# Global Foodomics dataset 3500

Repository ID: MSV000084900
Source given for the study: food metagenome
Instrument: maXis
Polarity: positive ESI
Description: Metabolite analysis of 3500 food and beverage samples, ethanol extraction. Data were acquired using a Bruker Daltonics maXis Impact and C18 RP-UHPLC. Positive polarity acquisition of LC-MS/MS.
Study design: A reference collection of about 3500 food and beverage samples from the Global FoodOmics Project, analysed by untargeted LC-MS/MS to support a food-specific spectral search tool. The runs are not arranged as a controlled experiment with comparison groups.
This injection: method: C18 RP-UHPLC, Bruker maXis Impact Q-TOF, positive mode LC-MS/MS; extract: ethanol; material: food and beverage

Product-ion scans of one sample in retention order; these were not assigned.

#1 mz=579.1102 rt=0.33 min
m_z 103.010 int 26; m_z 131.005 int 21; m_z 132.985 int 221; m_z 147.002 int 41; m_z 175.026 int 16; m_z 176.974 int 42; m_z 185.042 int 70; m_z 190.992 int 21; m_z 203.051 int 119; m_z 204.055 int 16; m_z 218.985 int 19; m_z 236.996 int 999; m_z 238.002 int 86; m_z 239.001 int 18; m_z 254.995 int 13; m_z 365.104 int 628; m_z 366.106 int 95; m_z 367.097 int 14; m_z 384.081 int 32; m_z 389.067 int 31; m_z 390.069 int 14

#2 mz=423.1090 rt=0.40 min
m_z 215.015 int 195; m_z 216.018 int 16; m_z 229.030 int 68; m_z 230.989 int 45; m_z 231.083 int 999; m_z 232.086 int 108; m_z 233.088 int 12

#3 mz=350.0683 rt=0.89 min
m_z 107.018 int 159; m_z 111.004 int 169; m_z 120.006 int 432; m_z 125.018 int 166; m_z 129.017 int 253; m_z 131.018 int 152; m_z 134.002 int 174; m_z 134.020 int 158; m_z 139.002 int 565; m_z 143.010 int 574; m_z 144.007 int 344; m_z 153.013 int 533; m_z 157.000 int 293; m_z 157.024 int 633; m_z 157.048 int 238; m_z 158.995 int 305; m_z 166.002 int 649; m_z 167.024 int 168; m_z 167.999 int 150; m_z 171.011 int 284; m_z 173.010 int 153; m_z 177.008 int 275; m_z 180.018 int 377; m_z 182.016 int 214; m_z 186.989 int 149; m_z 191.023 int 191; m_z 194.017 int 192; m_z 203.020 int 999; m_z 205.003 int 280; m_z 205.037 int 233; m_z 215.024 int 169; m_z 217.035 int 340; m_z 233.033 int 262; m_z 240.038 int 369; m_z 251.045 int 374; m_z 295.036 int 161

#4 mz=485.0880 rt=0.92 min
m_z 132.982 int 74; m_z 157.011 int 38; m_z 158.965 int 220; m_z 175.034 int 96; m_z 176.976 int 38; m_z 203.028 int 83; m_z 205.008 int 329; m_z 243.046 int 159; m_z 247.016 int 37; m_z 262.068 int 43; m_z 262.150 int 73; m_z 265.030 int 999; m_z 266.035 int 106; m_z 267.042 int 60; m_z 267.086 int 46; m_z 268.077 int 47; m_z 285.094 int 81

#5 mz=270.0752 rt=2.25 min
m_z 160.040 int 162; m_z 199.062 int 47; m_z 214.084 int 39; m_z 242.082 int 73; m_z 270.076 int 999

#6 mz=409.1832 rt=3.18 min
m_z 164.071 int 38; m_z 409.183 int 999

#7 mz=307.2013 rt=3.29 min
m_z 84.082 int 32; m_z 108.079 int 25; m_z 112.075 int 195; m_z 122.097 int 35; m_z 128.071 int 48; m_z 134.095 int 35; m_z 135.102 int 23; m_z 136.077 int 19; m_z 148.109 int 26; m_z 150.126 int 401; m_z 151.130 int 63; m_z 162.090 int 36; m_z 178.122 int 999; m_z 179.127 int 169; m_z 194.116 int 77; m_z 222.114 int 42; m_z 247.182 int 56; m_z 307.204 int 37

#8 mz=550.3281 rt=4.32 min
m_z 98.097 int 141; m_z 112.077 int 15; m_z 121.064 int 33; m_z 122.070 int 10; m_z 131.049 int 28; m_z 137.062 int 11; m_z 138.091 int 9; m_z 152.107 int 13; m_z 157.064 int 11; m_z 161.059 int 7; m_z 163.076 int 32; m_z 166.085 int 11; m_z 170.115 int 9; m_z 189.091 int 35; m_z 215.070 int 7; m_z 217.086 int 24; m_z 218.082 int 9; m_z 219.102 int 9; m_z 243.066 int 13; m_z 245.083 int 17; m_z 246.148 int 18; m_z 271.060 int 454; m_z 272.065 int 68; m_z 273.068 int 10; m_z 300.159 int 8; m_z 301.073 int 12; m_z 302.175 int 15; m_z 303.178 int 11; m_z 328.152 int 40; m_z 329.156 int 9; m_z 352.151 int 17; m_z 380.149 int 32; m_z 465.240 int 324; m_z 466.242 int 96; m_z 467.245 int 9; m_z 550.328 int 999

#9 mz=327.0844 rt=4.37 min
m_z 201.051 int 53; m_z 224.009 int 137; m_z 327.083 int 999

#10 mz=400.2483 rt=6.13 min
m_z 107.048 int 49; m_z 112.074 int 60; m_z 121.102 int 52; m_z 123.045 int 41; m_z 131.050 int 36; m_z 131.092 int 32; m_z 133.063 int 28; m_z 135.043 int 999; m_z 135.117 int 32; m_z 136.047 int 108; m_z 149.021 int 80; m_z 150.056 int 112; m_z 151.055 int 38; m_z 161.059 int 47; m_z 175.077 int 46; m_z 183.081 int 35; m_z 185.058 int 45; m_z 189.094 int 30; m_z 201.059 int 33; m_z 201.089 int 32; m_z 213.090 int 77; m_z 214.099 int 48; m_z 215.105 int 44; m_z 227.105 int 67; m_z 239.109 int 31; m_z 251.141 int 39; m_z 281.155 int 60; m_z 286.148 int 39; m_z 327.162 int 44; m_z 384.210 int 41; m_z 400.244 int 58

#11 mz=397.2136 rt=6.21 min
m_z 112.074 int 47; m_z 119.085 int 17; m_z 135.042 int 84; m_z 149.024 int 23; m_z 150.055 int 622; m_z 151.058 int 80; m_z 159.043 int 86; m_z 161.059 int 380; m_z 162.065 int 35; m_z 171.044 int 36; m_z 181.086 int 200; m_z 193.059 int 172; m_z 201.055 int 523; m_z 202.059 int 85; m_z 227.037 int 34; m_z 229.049 int 999; m_z 230.054 int 145; m_z 231.056 int 26; m_z 312.097 int 20; m_z 312.125 int 100; m_z 313.122 int 20

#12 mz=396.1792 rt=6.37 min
m_z 106.064 int 95; m_z 112.078 int 49; m_z 135.043 int 60; m_z 135.065 int 60; m_z 164.068 int 57; m_z 165.075 int 245; m_z 350.139 int 327; m_z 351.141 int 123; m_z 352.151 int 156; m_z 396.179 int 999

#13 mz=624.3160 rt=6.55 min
m_z 112.076 int 112; m_z 141.070 int 12; m_z 161.060 int 20; m_z 164.107 int 20; m_z 169.065 int 51; m_z 197.060 int 33; m_z 199.075 int 57; m_z 227.070 int 504; m_z 228.074 int 69; m_z 229.078 int 10; m_z 312.160 int 999; m_z 313.163 int 192; m_z 314.170 int 40; m_z 540.007 int 10; m_z 622.029 int 107

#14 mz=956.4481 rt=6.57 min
m_z 334.142 int 999; m_z 335.145 int 209; m_z 336.156 int 100; m_z 337.160 int 15; m_z 352.152 int 80; m_z 353.156 int 16; m_z 645.294 int 25; m_z 646.297 int 11

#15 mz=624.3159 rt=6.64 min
m_z 112.076 int 200; m_z 113.079 int 13; m_z 141.070 int 15; m_z 161.060 int 25; m_z 164.107 int 41; m_z 169.065 int 66; m_z 197.059 int 43; m_z 199.075 int 74; m_z 227.070 int 589; m_z 228.074 int 75; m_z 229.079 int 11; m_z 312.160 int 999; m_z 313.163 int 185; m_z 314.169 int 32; m_z 316.189 int 14; m_z 475.994 int 10; m_z 477.989 int 20; m_z 540.007 int 48; m_z 558.017 int 17; m_z 622.029 int 536

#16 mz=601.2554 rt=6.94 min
m_z 86.097 int 52; m_z 112.076 int 315; m_z 135.045 int 64; m_z 149.023 int 457; m_z 150.028 int 60; m_z 155.010 int 111; m_z 173.023 int 56; m_z 201.054 int 282; m_z 225.053 int 59; m_z 243.030 int 65; m_z 253.049 int 123; m_z 261.035 int 50; m_z 265.254 int 85; m_z 281.042 int 130; m_z 286.144 int 133; m_z 316.115 int 116; m_z 328.119 int 120; m_z 329.080 int 55; m_z 339.289 int 999; m_z 340.293 int 223; m_z 357.076 int 64; m_z 366.134 int 98; m_z 375.088 int 213; m_z 376.089 int 57; m_z 385.070 int 87; m_z 394.126 int 86; m_z 403.080 int 703; m_z 404.084 int 178; m_z 415.084 int 66; m_z 470.157 int 92; m_z 488.172 int 63; m_z 498.151 int 145; m_z 514.188 int 49; m_z 516.163 int 599; m_z 517.169 int 199; m_z 601.263 int 140

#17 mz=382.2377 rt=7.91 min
m_z 72.082 int 22; m_z 98.062 int 76; m_z 119.086 int 23; m_z 124.078 int 21; m_z 126.090 int 27; m_z 131.048 int 145; m_z 135.044 int 637; m_z 136.047 int 39; m_z 145.062 int 34; m_z 152.109 int 21; m_z 157.063 int 31; m_z 161.059 int 70; m_z 164.104 int 24; m_z 173.062 int 30; m_z 185.061 int 41; m_z 187.075 int 44; m_z 215.106 int 22; m_z 283.170 int 57; m_z 311.167 int 20; m_z 313.184 int 18; m_z 382.238 int 999

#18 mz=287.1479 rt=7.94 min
m_z 103.055 int 16; m_z 105.037 int 19; m_z 112.071 int 24; m_z 115.055 int 194; m_z 117.071 int 19; m_z 135.044 int 519; m_z 136.046 int 25; m_z 138.091 int 30; m_z 143.048 int 277; m_z 144.053 int 30; m_z 151.096 int 65; m_z 159.044 int 47; m_z 161.057 int 21; m_z 171.044 int 200; m_z 172.047 int 25; m_z 173.060 int 104; m_z 185.097 int 17; m_z 201.055 int 999; m_z 202.058 int 188; m_z 203.062 int 20; m_z 287.149 int 35
